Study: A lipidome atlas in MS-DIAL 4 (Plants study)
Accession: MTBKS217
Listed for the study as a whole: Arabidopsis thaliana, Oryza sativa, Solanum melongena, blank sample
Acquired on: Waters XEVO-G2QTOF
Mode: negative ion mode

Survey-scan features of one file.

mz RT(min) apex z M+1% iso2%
693.452 11.35 6.0e2 - - -
696.475 11.35 4.0e2 1 64 -
231.934 11.35 3.6e2 - - -
696.462 11.35 3.9e2 - - -
142.884 11.35 2.6e2 - - -
245.946 11.36 3.0e2 - - -
485.284 11.36 2.8e2 - - -
144.879 11.36 4.4e2 - - -
219.846 11.36 3.1e2 - - -
144.922 11.37 3.9e2 - - -
670.454 11.37 3.5e2 - - -
937.536 11.37 2.6e2 - - -
120.055 11.37 2.5e2 - - -
669.454 11.38 6.6e2 - - -
148.053 11.38 4.0e2 - - -
231.930 11.38 3.9e2 - - -
255.826 11.38 3.4e2 - - -
162.895 11.38 3.0e2 - - -
102.932 11.39 3.1e2 - - -
694.448 11.39 3.0e2 - - -
101.933 11.39 5.5e2 - - -
693.450 11.39 3.8e2 - - -
144.884 11.40 5.9e2 - - -
187.941 11.40 4.7e2 - - -
197.810 11.40 2.9e2 - - -
320.716 11.40 2.5e2 - - -
125.035 11.41 3.1e2 - - -
150.069 11.41 2.8e2 - - -
142.881 11.42 3.3e2 - - -
670.456 11.42 3.0e2 - - -
120.057 11.43 4.9e2 - - -
127.054 11.43 4.9e2 - - -
322.720 11.43 3.5e2 - - -
124.052 11.44 6.2e2 - - -
221.844 11.44 3.4e2 - - -
377.273 11.44 3.6e2 - - -
937.534 11.45 3.0e2 - - -
669.454 11.46 5.6e2 - - -
110.025 11.46 4.4e2 - - -
255.822 11.46 3.9e2 - - -
144.926 11.46 3.1e2 - - -
106.039 11.46 4.4e2 - - -
146.966 11.46 5.5e2 - - -
127.049 11.46 3.0e2 - - -
102.937 11.46 2.9e2 - - -
697.489 11.47 2.6e2 - - -
101.934 11.48 3.8e2 - - -
187.941 11.48 4.6e2 - - -
102.933 11.48 2.5e2 - - -
121.037 11.49 3.2e2 - - -
693.453 11.49 6.7e2 - - -
669.445 11.50 5.7e2 - - -
201.964 11.51 3.0e2 - - -
219.846 11.52 2.8e2 - - -
120.057 11.52 2.5e2 - - -
320.714 11.53 2.9e2 - - -
137.006 11.53 2.6e2 - - -
124.054 11.54 4.4e2 - - -
231.934 11.54 4.1e2 - - -
255.823 11.54 3.1e2 - - -
693.439 11.55 3.1e2 - - -
136.050 11.55 3.0e2 - - -
231.928 11.55 2.5e2 - - -
136.053 11.55 3.7e2 - - -
142.885 11.55 3.6e2 - - -
142.881 11.56 3.2e2 - - -
162.897 11.57 3.3e2 - - -
159.978 11.58 4.4e2 - - -
148.052 11.58 2.6e2 - - -
187.941 11.58 5.7e2 - - -
669.456 11.58 5.0e2 1 32 -
122.039 11.59 4.8e2 - - -
162.895 11.59 3.1e2 - - -
243.950 11.59 3.0e2 - - -
697.481 11.60 4.2e2 1 58 -
144.923 11.60 3.2e2 - - -
121.040 11.62 2.7e2 - - -
169.879 11.62 2.5e2 - - -
219.848 11.63 3.6e2 - - -
322.717 11.64 2.8e2 - - -
134.036 11.64 3.3e2 - - -
142.887 11.64 5.5e2 - - -
280.925 11.65 3.1e2 - - -
255.822 11.65 3.0e2 - - -
259.821 11.65 2.5e2 - - -
107.024 11.66 2.5e2 - - -
257.818 11.66 4.9e2 - - -
224.896 11.66 2.7e2 - - -
130.995 11.66 2.6e2 - - -
696.469 11.66 4.2e2 - - -
137.035 11.66 2.8e2 - - -
320.715 11.67 4.9e2 - - -
697.488 11.67 3.3e2 - - -
245.945 11.67 3.0e2 - - -
197.809 11.68 3.3e2 - - -
124.053 11.68 6.1e2 - - -
130.041 11.69 3.2e2 - - -
669.452 11.69 4.8e2 - - -
125.034 11.69 4.5e2 - - -
257.822 11.69 3.7e2 - - -
672.464 11.70 4.7e2 - - -
696.461 11.70 3.4e2 - - -
159.974 11.70 4.5e2 - - -
130.992 11.70 3.8e2 - - -
136.052 11.70 2.6e2 - - -
231.935 11.71 4.4e2 - - -
187.945 11.71 3.8e2 - - -
699.501 11.71 2.5e2 - - -
124.050 11.71 5.1e2 - - -
148.052 11.71 3.8e2 - - -
137.036 11.72 2.7e2 - - -
137.010 11.72 2.6e2 - - -
197.809 11.72 3.4e2 - - -
146.967 11.72 3.1e2 - - -
144.882 11.73 5.1e2 - - -
231.926 11.73 2.9e2 - - -
106.042 11.73 4.1e2 - - -
142.880 11.74 5.1e2 - - -
113.001 11.74 3.1e2 - - -
231.936 11.75 3.8e2 1 26 -
106.038 11.75 3.5e2 - - -
112.986 11.75 2.9e2 - - -
101.939 11.75 2.8e2 - - -
693.454 11.75 4.7e2 - - -
195.810 11.76 2.6e2 - - -
102.934 11.76 2.5e2 - - -
670.452 11.76 4.0e2 - - -
136.053 11.76 3.7e2 - - -
320.717 11.76 2.9e2 - - -
130.042 11.77 2.5e2 - - -
257.820 11.77 3.6e2 - - -
245.948 11.77 3.0e2 - - -
190.887 11.77 2.7e2 - - -
255.824 11.78 3.1e2 - - -
197.811 11.78 2.9e2 - - -
148.055 11.79 3.8e2 - - -
485.280 11.79 2.8e2 - - -
122.034 11.80 2.7e2 - - -
940.533 11.80 5.2e2 - - -
1052.510 11.80 3.6e2 - - -
927.510 11.80 3.1e2 - - -
187.942 11.80 5.2e2 - - -
136.052 11.80 3.1e2 - - -
696.467 11.81 3.4e2 - - -
219.849 11.81 2.6e2 - - -
697.488 11.81 4.3e2 - - -
160.898 11.81 2.5e2 - - -
146.965 11.83 4.0e2 - - -
243.953 11.83 3.1e2 - - -
159.897 11.83 2.8e2 - - -
671.461 11.84 6.3e2 - - -
123.054 11.84 3.1e2 - - -
255.819 11.84 3.8e2 - - -
110.044 11.84 3.3e2 - - -
399.930 11.84 3.1e2 - - -
133.040 11.85 2.8e2 - - -
162.894 11.85 2.7e2 - - -
669.451 11.85 4.7e2 - - -
150.066 11.85 2.9e2 - - -
101.934 11.86 3.8e2 - - -
113.000 11.86 3.2e2 - - -
693.447 11.86 4.1e2 - - -
197.811 11.86 3.5e2 - - -
130.993 11.86 3.0e2 - - -
112.985 11.86 2.5e2 - - -
219.844 11.87 2.7e2 - - -
116.927 11.89 2.7e2 - - -
245.949 11.89 4.0e2 - - -
187.940 11.89 3.2e2 - - -
204.934 11.89 2.6e2 - - -
159.977 11.90 4.6e2 - - -
669.453 11.90 6.1e2 - - -
182.838 11.90 2.5e2 - - -
125.035 11.90 4.4e2 - - -
231.929 11.90 3.4e2 - - -
245.952 11.91 3.3e2 - - -
320.718 11.93 4.7e2 - - -
377.272 11.93 2.7e2 - - -
146.968 11.93 5.7e2 - - -
112.999 11.93 3.6e2 - - -
123.057 11.94 4.7e2 - - -
130.040 11.94 4.3e2 - - -
197.807 11.94 2.7e2 - - -
243.954 11.95 2.9e2 - - -
219.846 11.96 4.2e2 - - -
673.484 11.96 3.2e2 - - -
127.050 11.96 2.8e2 - - -
110.039 11.97 3.6e2 - - -
240.879 11.97 3.3e2 - - -
255.824 11.97 3.1e2 - - -
134.034 11.97 2.5e2 - - -
137.035 11.98 3.3e2 - - -
671.459 11.98 7.1e2 - - -
124.054 11.98 5.7e2 - - -
148.050 11.98 4.5e2 - - -
187.941 11.98 3.7e2 - - -
201.958 11.98 3.3e2 - - -
136.052 11.99 3.5e2 - - -
195.810 11.99 2.8e2 - - -
106.041 11.99 5.6e2 - - -
142.881 12.00 4.2e2 - - -
693.448 12.01 5.1e2 - - -
187.943 12.01 4.3e2 - - -
110.037 12.01 3.8e2 - - -
255.821 12.01 2.9e2 - - -
937.537 12.01 2.6e2 - - -
322.719 12.02 3.1e2 - - -
146.967 12.03 5.2e2 - - -
144.924 12.03 3.8e2 - - -
144.885 12.03 3.5e2 - - -
232.930 12.03 3.2e2 - - -
938.541 12.03 2.5e2 - - -
130.994 12.04 4.5e2 - - -
127.055 12.04 3.4e2 - - -
112.986 12.04 2.6e2 - - -
142.884 12.04 3.7e2 - - -
162.890 12.05 4.6e2 - - -
697.481 12.06 3.9e2 - - -
670.454 12.06 3.1e2 - - -
101.935 12.06 3.0e2 - - -
245.950 12.06 3.0e2 - - -
113.038 12.06 2.6e2 - - -
322.714 12.06 2.6e2 - - -
162.896 12.07 3.0e2 - - -
144.881 12.07 6.0e2 - - -
123.056 12.08 5.2e2 - - -
124.051 12.08 5.4e2 - - -
669.449 12.08 4.7e2 - - -
150.067 12.08 4.5e2 - - -
937.539 12.08 2.8e2 - - -
142.884 12.09 3.8e2 - - -
231.933 12.09 4.5e2 - - -
134.037 12.09 4.3e2 - - -
137.037 12.09 3.5e2 - - -
187.944 12.09 3.1e2 - - -
138.029 12.09 3.3e2 - - -
137.010 12.10 3.0e2 - - -
195.813 12.10 2.5e2 - - -
110.035 12.11 2.9e2 - - -
127.051 12.12 3.6e2 - - -
150.067 12.12 3.5e2 - - -
219.850 12.13 4.4e2 - - -
107.025 12.14 3.2e2 - - -
695.467 12.14 6.7e2 - - -
142.883 12.14 3.4e2 - - -
201.955 12.14 2.8e2 - - -
255.827 12.15 2.7e2 - - -
243.953 12.15 3.7e2 - - -
113.000 12.16 3.1e2 - - -
219.846 12.16 3.0e2 - - -
672.478 12.17 3.1e2 - - -
696.468 12.17 2.7e2 - - -
693.448 12.17 4.9e2 - - -
159.979 12.17 4.4e2 - - -
670.442 12.17 2.6e2 - - -
130.992 12.17 3.1e2 - - -
146.967 12.18 5.7e2 - - -
697.488 12.18 3.6e2 - - -
134.034 12.18 3.3e2 - - -
127.051 12.18 2.8e2 - - -
156.896 12.18 2.9e2 - - -
162.895 12.19 2.9e2 - - -
377.271 12.19 2.6e2 - - -
101.934 12.20 3.8e2 - - -
124.053 12.20 4.2e2 - - -
257.820 12.20 3.3e2 - - -
125.037 12.20 2.6e2 - - -
159.975 12.20 4.1e2 - - -
123.056 12.20 3.3e2 - - -
142.878 12.21 4.5e2 - - -
146.963 12.22 3.0e2 - - -
232.933 12.22 2.6e2 - - -
231.932 12.22 5.9e2 - - -
669.451 12.22 5.7e2 - - -
322.721 12.22 2.7e2 - - -
110.039 12.23 3.5e2 - - -
136.049 12.24 4.0e2 - - -
696.478 12.24 3.7e2 - - -
693.460 12.24 4.6e2 - - -
127.053 12.24 2.5e2 - - -
197.808 12.24 4.0e2 - - -
121.035 12.24 2.6e2 - - -
159.977 12.25 4.7e2 - - -
195.812 12.25 3.6e2 - - -
693.454 12.26 4.7e2 1 44 -
146.966 12.26 4.5e2 - - -
148.052 12.26 4.7e2 - - -
245.950 12.26 2.6e2 - - -
756.436 12.27 3.0e2 - - -
257.817 12.27 3.0e2 - - -
159.982 12.27 3.8e2 - - -
255.820 12.27 3.6e2 - - -
144.923 12.27 3.0e2 - - -
127.049 12.27 2.5e2 - - -
112.986 12.28 2.6e2 - - -
693.447 12.30 3.7e2 - - -
123.055 12.30 3.9e2 - - -
377.277 12.30 2.8e2 - - -
159.973 12.31 4.6e2 - - -
255.826 12.31 2.8e2 - - -
195.808 12.31 2.5e2 - - -
130.992 12.31 2.9e2 - - -
137.007 12.32 3.3e2 - - -
127.053 12.32 3.0e2 - - -
144.927 12.32 3.0e2 - - -
695.465 12.32 5.8e2 - - -
144.921 12.32 2.8e2 - - -
159.893 12.32 2.6e2 - - -
245.950 12.33 4.0e2 - - -
257.823 12.33 3.3e2 - - -
127.050 12.34 4.2e2 - - -
693.457 12.34 5.1e2 - - -
320.717 12.35 2.7e2 - - -
231.932 12.35 4.0e2 - - -
672.477 12.36 3.5e2 - - -
125.033 12.37 2.6e2 - - -
696.466 12.37 3.5e2 - - -
695.474 12.38 6.5e2 - - -
142.879 12.38 3.2e2 - - -
130.992 12.38 3.0e2 - - -
243.953 12.38 3.0e2 - - -
255.822 12.39 3.1e2 - - -
110.036 12.39 2.8e2 - - -
210.850 12.39 2.4e2 - - -
162.894 12.39 6.8e2 - - -
669.451 12.39 5.2e2 - - -
699.516 12.39 2.7e2 - - -
219.843 12.39 2.6e2 - - -
673.477 12.40 2.6e2 - - -
322.716 12.40 2.9e2 - - -
231.931 12.41 3.6e2 - - -
159.976 12.41 5.2e2 - - -
693.448 12.42 3.9e2 - - -
221.842 12.42 2.9e2 - - -
146.966 12.43 3.9e2 - - -
693.458 12.43 3.7e2 - - -
137.032 12.43 2.7e2 - - -
150.067 12.44 2.7e2 - - -
255.824 12.44 4.9e2 - - -
125.041 12.44 2.6e2 - - -
102.933 12.44 2.5e2 - - -
111.020 12.45 2.5e2 - - -
231.934 12.45 5.8e2 - - -
144.881 12.46 5.6e2 - - -
669.456 12.46 4.6e2 - - -
101.934 12.46 3.2e2 - - -
182.839 12.46 2.9e2 - - -
245.947 12.46 2.9e2 - - -
156.980 12.46 2.8e2 - - -
187.944 12.47 3.8e2 - - -
377.272 12.47 3.1e2 - - -
221.840 12.47 3.4e2 - - -
219.848 12.48 4.4e2 - - -
123.052 12.48 3.7e2 - - -
148.050 12.48 3.4e2 - - -
201.954 12.48 3.4e2 - - -
101.931 12.48 3.0e2 - - -
137.035 12.48 2.7e2 - - -
195.809 12.48 2.7e2 - - -
257.816 12.48 2.5e2 - - -
110.035 12.49 4.3e2 - - -
245.948 12.49 4.0e2 - - -
696.473 12.51 3.2e2 - - -
693.457 12.52 4.7e2 - - -
144.925 12.52 3.2e2 - - -
670.453 12.52 2.7e2 - - -
124.054 12.52 4.8e2 - - -
142.882 12.53 3.9e2 - - -
231.933 12.54 4.6e2 - - -
146.966 12.54 4.5e2 - - -
159.975 12.54 2.8e2 - - -
150.066 12.54 2.6e2 - - -
111.022 12.55 2.5e2 - - -
697.481 12.55 3.2e2 - - -
320.718 12.56 3.4e2 - - -
124.050 12.56 2.6e2 - - -
122.035 12.57 3.0e2 - - -
127.050 12.57 4.6e2 - - -
243.953 12.57 2.5e2 - - -
146.960 12.57 4.5e2 - - -
144.882 12.58 5.2e2 - - -
187.942 12.58 3.6e2 - - -
322.713 12.58 3.3e2 - - -
245.953 12.58 3.2e2 - - -
112.999 12.58 3.1e2 - - -
148.050 12.59 2.7e2 - - -
693.461 12.59 4.2e2 - - -
110.038 12.59 4.1e2 - - -
197.812 12.59 3.1e2 - - -
134.039 12.60 2.6e2 - - -
159.978 12.61 5.4e2 - - -
136.052 12.61 5.2e2 - - -
693.452 12.62 5.8e2 - - -
146.970 12.62 4.2e2 - - -
257.819 12.62 4.1e2 - - -
697.483 12.62 3.7e2 - - -
257.821 12.62 2.7e2 - - -
123.056 12.63 5.6e2 - - -
101.934 12.63 3.7e2 - - -
146.966 12.64 5.1e2 - - -
